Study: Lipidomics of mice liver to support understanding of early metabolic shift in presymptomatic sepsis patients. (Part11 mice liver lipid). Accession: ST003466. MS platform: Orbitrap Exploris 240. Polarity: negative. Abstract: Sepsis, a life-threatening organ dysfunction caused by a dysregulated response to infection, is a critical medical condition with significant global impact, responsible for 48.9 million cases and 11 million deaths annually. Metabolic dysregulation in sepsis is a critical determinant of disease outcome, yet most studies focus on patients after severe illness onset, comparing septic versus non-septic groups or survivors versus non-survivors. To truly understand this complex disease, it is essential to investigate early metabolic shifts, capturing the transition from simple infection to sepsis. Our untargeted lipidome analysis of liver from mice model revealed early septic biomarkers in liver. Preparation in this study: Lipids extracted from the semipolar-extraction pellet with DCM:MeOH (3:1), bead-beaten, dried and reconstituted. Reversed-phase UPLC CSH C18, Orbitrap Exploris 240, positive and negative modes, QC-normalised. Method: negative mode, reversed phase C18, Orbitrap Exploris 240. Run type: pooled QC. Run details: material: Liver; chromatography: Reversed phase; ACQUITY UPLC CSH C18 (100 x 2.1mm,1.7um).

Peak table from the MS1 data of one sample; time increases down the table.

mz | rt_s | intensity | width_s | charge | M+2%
875.145 | 639 | 6.2e5 | 12 | 1 | 84
803.105 | 639 | 5.2e5 | 11 | - | -
804.105 | 639 | 4.7e5 | 11 | 1 | 37
970.193 | 639 | 2.6e5 | 12 | - | -
1003.168 | 639 | 1.6e5 | 10 | 1 | -
584.526 | 640 | 2.1e5 | 11 | 1 | -
1129.177 | 641 | 2.7e5 | 13 | 1 | 34
778.338 | 649 | 2.7e5 | 12 | 1 | 38
747.136 | 650 | 1.5e5 | 8 | 1 | -
777.473 | 651 | 4.0e5 | 9 | 1 | 16
705.512 | 651 | 2.5e5 | 11 | 1 | -
941.488 | 651 | 2.3e5 | 12 | - | -
977.152 | 651 | 3.2e5 | 12 | 1 | 75
1002.454 | 651 | 1.5e5 | 11 | 1 | -
810.526 | 652 | 1.2e6 | 12 | 1 | 14
743.139 | 652 | 9.7e5 | 10 | 1 | 61
1131.132 | 652 | 3.8e5 | 10 | - | -
891.176 | 652 | 3.6e5 | 9 | 1 | -
880.606 | 652 | 3.1e5 | 11 | 1 | -
801.126 | 652 | 2.8e5 | 9 | 1 | 57
776.340 | 652 | 2.7e5 | 12 | 1 | -
786.369 | 652 | 1.7e5 | 11 | - | -
935.111 | 652 | 1.4e5 | 10 | 1 | 79
872.497 | 653 | 6.7e5 | 12 | 1 | -
940.484 | 653 | 4.2e5 | 12 | - | -
346.018 | 653 | 2.8e5 | 22 | - | -
878.513 | 653 | 3.5e5 | 12 | 1 | -
210.950 | 654 | 1.1e6 | 39 | - | -
256.955 | 654 | 1.0e6 | 45 | - | -
299.002 | 654 | 5.0e5 | 39 | - | -
1132.133 | 654 | 3.9e5 | 9 | 1 | 69
800.497 | 654 | 2.2e5 | 11 | - | -
840.506 | 654 | 1.9e5 | 11 | 1 | -
252.997 | 654 | 1.6e5 | 26 | - | -
228.960 | 654 | 1.5e5 | 71 | - | -
953.122 | 655 | 7.9e5 | 12 | 1 | 83
924.594 | 655 | 2.8e5 | 13 | 1 | 18
818.591 | 655 | 2.8e5 | 14 | 1 | -
986.564 | 655 | 1.6e5 | 12 | 1 | 29
1199.119 | 655 | 1.4e5 | 10 | 1 | -
221.025 | 655 | 6.9e5 | 28 | 1 | -
1008.471 | 655 | 1.8e5 | 12 | - | -
1071.167 | 656 | 8.9e5 | 11 | 1 | 97
493.242 | 656 | 7.0e5 | 21 | 1 | -
751.547 | 656 | 2.2e5 | 11 | - | -
207.976 | 656 | 2.1e5 | 27 | - | -
1139.154 | 656 | 4.1e5 | 15 | 1 | 97
1089.160 | 656 | 2.8e5 | 26 | - | -
1061.138 | 656 | 2.0e5 | 22 | 1 | -
1091.158 | 656 | 1.5e5 | 26 | 1 | -
607.328 | 656 | 1.5e5 | 18 | 1 | -
769.558 | 658 | 2.1e5 | 13 | 1 | -
774.544 | 658 | 6.0e5 | 11 | 1 | -
750.544 | 658 | 4.5e5 | 11 | - | -
219.845 | 658 | 3.8e5 | 110 | - | -
1090.158 | 658 | 2.6e5 | 23 | - | -
1088.159 | 658 | 2.6e5 | 27 | - | -
1063.136 | 658 | 2.6e5 | 23 | 1 | 48
341.049 | 659 | 3.4e5 | 152 | - | -
221.842 | 659 | 2.7e5 | 110 | - | -
204.974 | 659 | 1.5e5 | 112 | - | -
1113.137 | 663 | 1.4e5 | 22 | - | -
790.596 | 664 | 1.6e5 | 17 | 1 | 14
1187.135 | 667 | 2.9e5 | 23 | 1 | 105
1198.030 | 668 | 2.0e5 | 12 | 1 | 68
868.607 | 671 | 2.6e5 | 13 | 1 | 20
804.553 | 671 | 2.3e5 | 11 | - | -
249.978 | 672 | 2.4e5 | 6 | - | -
205.840 | 672 | 2.4e5 | 92 | - | -
207.837 | 672 | 2.3e5 | 92 | - | -
215.868 | 672 | 2.1e5 | 34 | - | -
239.949 | 672 | 1.7e5 | 3 | - | -
225.897 | 672 | 1.6e5 | 3 | - | -
217.866 | 672 | 1.5e5 | 35 | - | -
1071.169 | 676 | 3.8e5 | 12 | - | -
1072.169 | 678 | 3.6e5 | 13 | 1 | 64
977.153 | 681 | 1.5e6 | 11 | 1 | 72
988.046 | 681 | 7.3e5 | 11 | 1 | 55
996.077 | 681 | 3.4e5 | 11 | 1 | -
943.049 | 681 | 1.6e5 | 10 | 1 | 47
949.158 | 682 | 3.6e5 | 12 | 1 | 80
978.018 | 682 | 1.7e5 | 12 | 1 | 73
986.048 | 683 | 5.5e5 | 11 | 1 | -
998.076 | 683 | 3.1e5 | 12 | 1 | -
861.183 | 683 | 2.7e5 | 11 | 1 | 58
815.178 | 684 | 1.8e5 | 10 | 1 | 64
780.554 | 692 | 3.0e5 | 15 | 1 | 16
893.155 | 693 | 1.6e5 | 12 | 1 | 69
845.610 | 699 | 2.1e5 | 15 | 1 | -
844.607 | 701 | 4.0e5 | 14 | - | -
792.554 | 701 | 3.4e5 | 12 | 1 | 17
769.558 | 702 | 4.1e5 | 13 | 1 | -
1027.161 | 704 | 1.1e6 | 18 | 1 | 36
768.554 | 704 | 8.3e5 | 12 | - | -
1188.136 | 704 | 1.8e5 | 13 | 1 | 69
955.121 | 704 | 1.6e5 | 17 | 1 | 34
1025.161 | 705 | 1.2e6 | 18 | - | -
953.121 | 705 | 1.8e5 | 18 | - | -
1187.136 | 706 | 1.6e5 | 15 | - | -
1231.192 | 711 | 1.5e5 | 12 | - | -
882.622 | 713 | 1.6e5 | 15 | - | -
750.544 | 713 | 6.0e5 | 13 | 1 | 13
1058.225 | 716 | 1.7e5 | 13 | - | -
804.631 | 717 | 1.8e5 | 14 | - | -
1057.225 | 717 | 1.4e5 | 14 | - | -
829.643 | 719 | 3.9e5 | 15 | 1 | 22
803.628 | 720 | 3.4e5 | 14 | - | -
1136.066 | 721 | 1.9e5 | 12 | - | -
1015.198 | 722 | 6.0e5 | 10 | 1 | 23
780.554 | 722 | 5.9e5 | 12 | 1 | -
1030.191 | 722 | 5.2e5 | 10 | - | -
1079.188 | 722 | 5.1e5 | 10 | 1 | 97
1138.064 | 722 | 3.2e5 | 12 | 1 | -
1100.088 | 722 | 2.3e5 | 10 | 1 | -
1090.060 | 722 | 1.6e5 | 11 | - | -
803.104 | 722 | 1.4e5 | 10 | - | -
965.195 | 723 | 6.2e5 | 14 | 1 | 88
1092.060 | 723 | 2.9e5 | 12 | 1 | -
1102.087 | 723 | 2.8e5 | 10 | 1 | 55
876.145 | 723 | 1.7e5 | 15 | 1 | -
1127.169 | 723 | 7.4e5 | 12 | 1 | 90
1001.171 | 723 | 4.7e5 | 11 | 1 | -
893.155 | 723 | 4.5e5 | 12 | 1 | 81
1091.063 | 723 | 2.2e5 | 12 | - | -
1137.067 | 723 | 1.9e5 | 12 | - | -
1028.182 | 724 | 5.9e5 | 7 | 1 | -
1003.170 | 724 | 5.6e5 | 11 | 1 | 47
1031.192 | 724 | 2.9e5 | 11 | 1 | 36
1099.170 | 724 | 2.7e5 | 11 | 1 | 93
1140.063 | 724 | 2.1e5 | 11 | 1 | 34
875.145 | 725 | 1.9e5 | 14 | - | -
1024.178 | 725 | 1.5e5 | 12 | - | -
1094.060 | 725 | 2.4e5 | 11 | 1 | -
954.122 | 725 | 1.7e5 | 17 | - | -
1051.186 | 725 | 1.6e5 | 14 | 1 | 99
806.592 | 726 | 2.3e5 | 15 | 1 | 14
1025.162 | 731 | 1.3e6 | 15 | 1 | 95
1115.212 | 733 | 1.7e5 | 13 | - | -
1161.219 | 733 | 1.6e5 | 13 | 1 | 107
1231.190 | 734 | 2.3e5 | 13 | - | -
1233.183 | 734 | 2.0e5 | 13 | 1 | 51
1116.212 | 735 | 1.9e5 | 13 | 1 | 64
1232.187 | 736 | 2.2e5 | 13 | - | -
1050.122 | 747 | 2.9e5 | 15 | - | -
1058.156 | 748 | 3.4e5 | 11 | 1 | 23
1064.192 | 748 | 2.5e5 | 9 | 1 | 73
726.544 | 748 | 1.5e5 | 11 | 1 | -
1044.126 | 749 | 1.2e6 | 14 | 1 | -
1085.214 | 749 | 2.1e5 | 11 | 1 | 92
1007.235 | 749 | 6.2e5 | 11 | 1 | 81
1040.229 | 749 | 5.3e5 | 12 | 1 | 16
855.659 | 749 | 4.2e5 | 13 | 1 | 15
1143.131 | 749 | 3.2e5 | 13 | - | -
1025.161 | 750 | 1.0e6 | 10 | 1 | 96
1049.280 | 750 | 2.3e5 | 10 | 1 | 65
962.564 | 750 | 1.8e5 | 14 | - | -
963.269 | 750 | 1.5e5 | 9 | 1 | -
1054.156 | 750 | 7.9e5 | 14 | - | -
756.554 | 750 | 1.4e5 | 12 | 1 | -
1039.229 | 751 | 1.2e6 | 12 | - | -
1056.154 | 751 | 8.1e5 | 12 | - | -
1049.123 | 751 | 5.1e5 | 14 | - | -
1141.136 | 751 | 3.3e5 | 14 | 1 | -
1063.136 | 751 | 1.8e5 | 10 | - | -
1061.143 | 751 | 1.5e5 | 10 | 1 | -
900.594 | 752 | 3.4e5 | 15 | 1 | -
1144.131 | 752 | 1.8e5 | 14 | - | -
1139.154 | 752 | 1.8e5 | 14 | 1 | -
1036.096 | 752 | 7.4e5 | 13 | 1 | 67
1048.123 | 753 | 9.3e5 | 14 | - | -
1055.157 | 753 | 7.5e5 | 13 | - | -
1057.157 | 753 | 4.8e5 | 14 | - | -
1034.097 | 753 | 4.7e5 | 14 | 1 | -
1069.131 | 753 | 1.8e5 | 13 | - | -
502.859 | 756 | 1.7e5 | 131 | - | -
1052.171 | 757 | 3.3e5 | 10 | - | -
1051.173 | 757 | 2.6e5 | 10 | - | -
248.900 | 758 | 1.5e5 | 133 | - | -
1053.169 | 759 | 3.1e5 | 12 | - | -
1085.164 | 761 | 7.1e5 | 11 | - | -
1024.178 | 761 | 3.3e5 | 13 | - | -
897.153 | 761 | 1.7e5 | 16 | 1 | -
1033.188 | 761 | 1.4e5 | 10 | 1 | -
894.156 | 762 | 6.0e5 | 17 | - | -
1031.190 | 762 | 4.9e5 | 12 | - | -
434.872 | 762 | 1.5e5 | 133 | - | -
1092.058 | 763 | 1.2e6 | 11 | 1 | 58
304.914 | 763 | 9.3e5 | 174 | - | -
1028.192 | 763 | 8.9e5 | 12 | 1 | -
1090.060 | 763 | 7.2e5 | 11 | 1 | -
896.154 | 763 | 2.7e5 | 18 | - | -
372.901 | 764 | 2.3e5 | 155 | - | -
1087.161 | 765 | 1.5e5 | 7 | - | -
794.570 | 765 | 3.8e5 | 11 | 1 | -
1008.166 | 765 | 2.3e5 | 11 | 1 | 33
1115.064 | 767 | 1.5e5 | 11 | - | -
205.840 | 771 | 1.9e5 | 32 | - | -
610.541 | 771 | 2.3e5 | 13 | - | -
882.622 | 772 | 2.0e5 | 18 | 1 | -
1102.088 | 779 | 9.9e5 | 11 | - | -
